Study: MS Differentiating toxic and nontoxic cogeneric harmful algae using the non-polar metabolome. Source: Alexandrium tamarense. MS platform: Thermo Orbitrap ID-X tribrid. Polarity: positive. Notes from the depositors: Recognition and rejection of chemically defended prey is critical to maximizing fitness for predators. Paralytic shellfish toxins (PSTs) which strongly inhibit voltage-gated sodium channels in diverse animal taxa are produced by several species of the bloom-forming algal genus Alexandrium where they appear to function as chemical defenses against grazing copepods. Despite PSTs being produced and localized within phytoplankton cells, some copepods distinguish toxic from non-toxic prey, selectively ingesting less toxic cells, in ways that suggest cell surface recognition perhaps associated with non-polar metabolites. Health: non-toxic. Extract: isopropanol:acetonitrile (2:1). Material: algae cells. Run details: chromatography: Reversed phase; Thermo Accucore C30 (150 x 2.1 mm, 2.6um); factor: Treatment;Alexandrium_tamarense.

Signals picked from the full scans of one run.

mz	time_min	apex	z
916.668	7.48	3.9e5	-
1068.802	7.49	3.1e6	1
1026.849	7.49	2.9e6	1
970.786	7.49	2.0e6	1
815.547	7.49	1.4e6	1
1430.999	7.49	1.2e6	1
1106.838	7.49	9.0e5	1
786.734	7.49	4.5e5	-
522.561	7.49	4.4e5	-
1062.849	7.50	3.6e6	1
997.726	7.50	2.9e6	1
1076.864	7.50	2.4e6	1
947.710	7.50	1.9e6	1
1020.802	7.50	1.2e6	1
738.661	7.50	1.1e6	1
717.561	7.50	7.3e5	-
940.797	7.50	6.6e5	1
764.677	7.51	2.0e6	1
734.588	7.51	1.5e6	1
803.696	7.52	7.3e5	-
922.786	7.53	1.2e6	1
836.750	7.53	1.1e6	1
923.854	7.53	9.8e5	1
1720.368	7.53	6.1e5	1
1591.175	7.53	6.0e5	1
937.870	7.53	6.0e5	1
908.771	7.53	5.9e5	1
1407.126	7.53	5.0e5	1
962.817	7.54	3.4e6	1
945.774	7.54	1.9e6	-
977.836	7.54	1.5e6	-
1715.412	7.54	1.4e6	1
972.802	7.54	9.6e5	-
1770.384	7.54	8.5e5	1
1791.443	7.54	8.2e5	1
937.668	7.54	7.2e5	-
887.653	7.54	5.7e5	-
571.472	7.54	4.0e5	-
910.750	7.54	4.0e5	-
1765.429	7.55	2.0e6	1
1444.062	7.55	8.6e5	1
1495.470	7.55	7.2e5	1
1842.463	7.55	6.6e5	1
934.843	7.55	4.2e5	1
1815.444	7.56	1.4e6	1
1470.077	7.56	1.2e6	1
864.766	7.56	1.0e6	1
1644.336	7.56	9.0e5	1
679.603	7.56	6.5e5	1
1821.404	7.56	6.1e5	-
1044.801	7.56	5.9e5	1
1501.216	7.56	5.8e5	1
821.662	7.56	3.9e5	-
1689.397	7.57	2.7e6	1
1639.380	7.57	1.5e6	1
848.734	7.57	1.1e6	1
1694.353	7.57	1.1e6	1
1290.406	7.57	1.0e6	1
1563.351	7.58	2.7e6	1
1451.402	7.58	2.0e6	1
1568.306	7.58	1.2e6	1
1739.413	7.58	9.1e5	-
1745.371	7.58	7.4e5	-
811.622	7.58	7.3e5	-
1455.424	7.58	5.2e5	-
1475.199	7.58	4.7e5	-
1605.190	7.58	4.6e5	1
1465.418	7.58	4.1e5	1
496.444	7.58	4.0e5	-
898.786	7.59	2.7e6	1
846.755	7.59	1.9e6	1
1094.817	7.59	1.9e6	1
1740.416	7.59	1.7e6	1
828.708	7.59	1.4e6	1
1618.321	7.59	1.4e6	1
820.730	7.59	1.1e6	-
980.770	7.59	1.0e6	1
844.721	7.59	1.0e6	-
896.770	7.59	1.0e6	1
1587.350	7.59	9.7e5	1
545.456	7.59	8.8e5	-
495.441	7.59	7.0e5	-
1713.396	7.59	5.9e5	-
1668.337	7.59	5.7e5	1
1595.006	7.59	5.2e5	1
832.739	7.59	4.9e5	1
1594.317	7.59	4.3e5	-
1744.368	7.59	4.3e5	-
1613.366	7.59	3.9e6	1
904.739	7.59	3.8e6	1
1663.382	7.59	1.9e6	1
954.754	7.59	1.8e6	-
898.750	7.59	1.3e6	1
1637.366	7.59	9.4e5	1
821.662	7.59	9.4e5	-
861.637	7.59	8.0e5	1
882.755	7.59	5.9e5	1
831.719	7.59	5.9e5	-
870.746	7.59	5.5e5	-
773.666	7.59	5.2e5	-
